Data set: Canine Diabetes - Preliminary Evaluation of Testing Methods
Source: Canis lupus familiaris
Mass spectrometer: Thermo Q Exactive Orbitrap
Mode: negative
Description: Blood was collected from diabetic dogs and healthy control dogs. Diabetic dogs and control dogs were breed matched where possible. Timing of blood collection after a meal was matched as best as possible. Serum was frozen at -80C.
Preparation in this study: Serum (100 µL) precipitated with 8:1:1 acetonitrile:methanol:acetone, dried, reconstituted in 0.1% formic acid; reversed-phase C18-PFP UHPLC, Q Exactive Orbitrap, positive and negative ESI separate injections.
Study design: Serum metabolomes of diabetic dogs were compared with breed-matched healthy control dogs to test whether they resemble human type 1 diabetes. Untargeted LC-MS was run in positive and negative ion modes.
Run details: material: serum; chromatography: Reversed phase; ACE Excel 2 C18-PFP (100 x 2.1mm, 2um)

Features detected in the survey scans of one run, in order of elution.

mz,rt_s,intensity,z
333.0049,651,1.5e5,1
331.1581,651,8.4e4,1
313.1195,651,9.0e4,1
333.1449,652,9.0e4,1
518.1462,652,8.8e4,1
140.0466,652,8.2e4,-
108.0202,652,8.2e4,-
113.0355,652,7.6e4,-
229.1443,652,1.5e5,-
376.0693,652,1.2e5,1
303.1346,652,9.2e4,-
288.0981,652,6.3e5,-
461.2868,652,4.3e5,1
276.1448,652,4.0e5,1
290.0951,652,1.9e5,1
266.1163,652,1.8e5,-
84.0810,652,1.4e5,-
428.0847,652,1.3e5,-
551.2554,652,9.4e4,1
360.0975,653,5.7e5,1
366.1141,653,4.8e5,1
157.0639,653,1.7e5,-
326.1275,653,1.7e5,1
545.2389,653,1.0e5,1
150.0674,653,8.0e4,-
356.0127,653,7.6e4,-
328.1155,653,7.0e4,-
350.0686,653,7.0e4,-
315.1174,653,2.9e5,-
187.1338,654,1.7e5,1
289.1056,656,1.8e5,1
309.1706,656,8.1e4,1
197.9631,656,9.3e4,-
180.9730,656,3.9e5,-
248.9602,656,1.7e5,-
397.2204,657,3.9e5,1
365.2097,657,1.8e5,1
624.3129,657,1.0e5,1
459.1913,657,7.6e4,1
546.2965,657,7.5e4,1
129.9757,657,1.9e5,-
104.9537,658,1.8e5,-
229.1443,659,2.8e5,1
119.9470,659,1.4e5,-
546.2965,660,8.3e4,-
341.1423,660,7.3e4,-
93.0074,663,1.2e5,-
449.2755,663,3.6e5,-
439.2467,663,1.4e5,1
397.2204,664,4.1e5,1
365.2097,664,2.0e5,1
459.1912,664,7.7e4,1
465.2081,664,6.9e4,1
450.2790,665,9.6e4,-
180.0793,666,1.3e5,-
179.0712,667,1.4e5,-
307.1298,668,2.5e5,1
190.0509,668,9.2e4,-
453.2856,669,1.3e5,1
407.2797,669,9.3e4,1
239.0595,669,1.6e5,-
92.9276,670,6.9e4,-
288.1451,671,2.9e5,1
214.0721,671,1.5e5,1
237.0743,672,1.1e5,-
125.0972,672,9.0e4,1
298.9428,673,7.6e4,-
88.9877,673,3.4e5,-
107.0249,673,1.2e5,-
88.0036,673,1.0e5,-
91.0296,673,8.2e4,-
95.0247,673,7.7e4,-
111.0199,673,7.3e4,-
209.1182,673,1.2e5,1
243.1599,676,1.3e5,1
227.1288,677,2.8e5,1
98.0244,677,8.2e4,-
251.1287,677,1.5e5,1
288.1452,678,2.6e5,1
214.0721,678,1.7e5,1
171.0666,678,1.3e5,1
125.0356,678,1.2e5,-
290.1972,678,1.2e5,1
187.1338,679,1.4e5,1
92.0066,679,2.8e5,-
188.9515,680,7.2e4,-
98.0244,681,7.7e4,-
92.0249,682,3.7e5,-
146.9660,682,1.2e5,-
135.9710,683,3.3e5,-
227.1287,683,9.0e4,1
349.1019,684,2.3e5,1
462.0694,684,1.1e5,-
119.0251,684,7.1e4,-
221.0820,685,3.4e5,1
394.0817,685,5.7e5,-
400.0985,685,4.3e5,1
619.2233,685,1.5e5,1
145.0519,685,3.4e5,-
359.1896,685,3.4e5,1
163.0627,685,3.1e5,-
124.0516,685,2.5e5,-
131.0362,685,2.3e5,-
134.0360,685,2.1e5,-
152.0463,685,1.9e5,-
121.0519,685,1.7e5,-
410.0536,685,1.5e5,-
118.0410,685,1.3e5,-
164.8359,685,1.2e5,-
345.1555,685,1.2e5,-
175.0624,685,1.1e5,-
133.0520,685,1.1e5,-
159.0672,685,9.1e4,-
832.3329,685,9.1e4,-
401.1829,685,8.3e4,-
123.0564,685,7.7e4,-
164.0468,685,7.6e4,-
91.0547,685,4.4e5,1
360.1110,685,1.6e5,-
613.2068,685,1.6e5,1
838.3523,685,1.5e5,1
310.1293,685,3.1e5,1
389.9960,685,1.9e5,1
362.0995,685,1.6e5,-
366.0494,685,1.1e5,-
395.0847,685,9.7e4,-
315.1804,686,1.8e5,1
652.2193,686,7.5e4,-
122.0361,687,2.6e5,-
80.9744,687,1.9e5,-
132.0567,687,1.3e5,-
149.0467,687,1.2e5,-
157.0519,687,1.1e5,-
107.0249,687,1.1e5,-
125.0356,687,1.0e5,-
175.0625,687,9.3e4,-
108.0202,687,9.0e4,-
186.0561,687,4.3e5,1
349.1400,687,4.3e5,1
363.0905,687,1.6e5,1
130.0656,687,1.2e5,-
339.1115,687,5.7e5,1
142.0660,687,4.8e5,1
401.1104,687,9.8e4,-
100.0037,687,9.2e4,-
429.0068,687,7.5e4,-
955.3852,687,7.1e4,1
361.0937,687,5.6e5,-
433.0928,687,4.5e5,1
439.1094,687,3.4e5,1
399.1222,687,1.9e5,1
449.0651,687,1.3e5,1
691.2310,687,9.9e4,-
697.2462,687,7.2e4,1
388.1133,687,1.0e5,1
501.0805,687,9.0e4,1
155.1077,688,7.2e4,-
150.0672,688,7.0e4,-
113.9889,688,1.6e5,-
140.0465,688,7.9e4,-
197.9630,689,9.9e4,-
146.9660,689,1.4e5,-
166.9242,690,1.1e5,-
248.9802,690,2.9e5,1
96.9693,690,2.3e5,-
294.9855,690,1.4e5,-
178.9489,690,7.1e4,-
243.1599,690,2.8e5,1
387.2863,691,1.1e5,1
170.9442,691,7.9e4,-
310.9308,692,8.1e4,-
92.0250,692,3.4e5,-
88.9877,692,2.7e5,-
88.0036,692,1.0e5,-
98.0244,693,7.7e4,-
331.2488,693,6.9e4,1
513.2450,693,6.9e4,1
92.9277,694,7.5e4,-
85.0039,696,5.7e5,-
560.2628,696,1.1e5,1
119.9470,697,1.4e5,-
180.1029,697,7.5e4,1
180.9730,698,3.4e5,-
365.2097,698,1.3e5,1
397.2204,699,2.8e5,1
253.1443,699,1.1e5,1
255.1601,699,9.0e4,1
227.1288,701,1.2e5,1
584.3566,702,3.6e5,1
160.9565,702,2.5e5,1
222.9559,702,9.6e4,1
331.2495,702,9.3e4,1
516.2729,702,8.3e4,1
286.9494,702,8.2e4,1
604.3252,704,4.8e5,1
257.1757,705,1.0e5,1
445.2958,705,1.5e5,1
311.1862,706,1.7e5,1
193.0868,706,7.2e4,1
227.1288,708,1.8e5,1
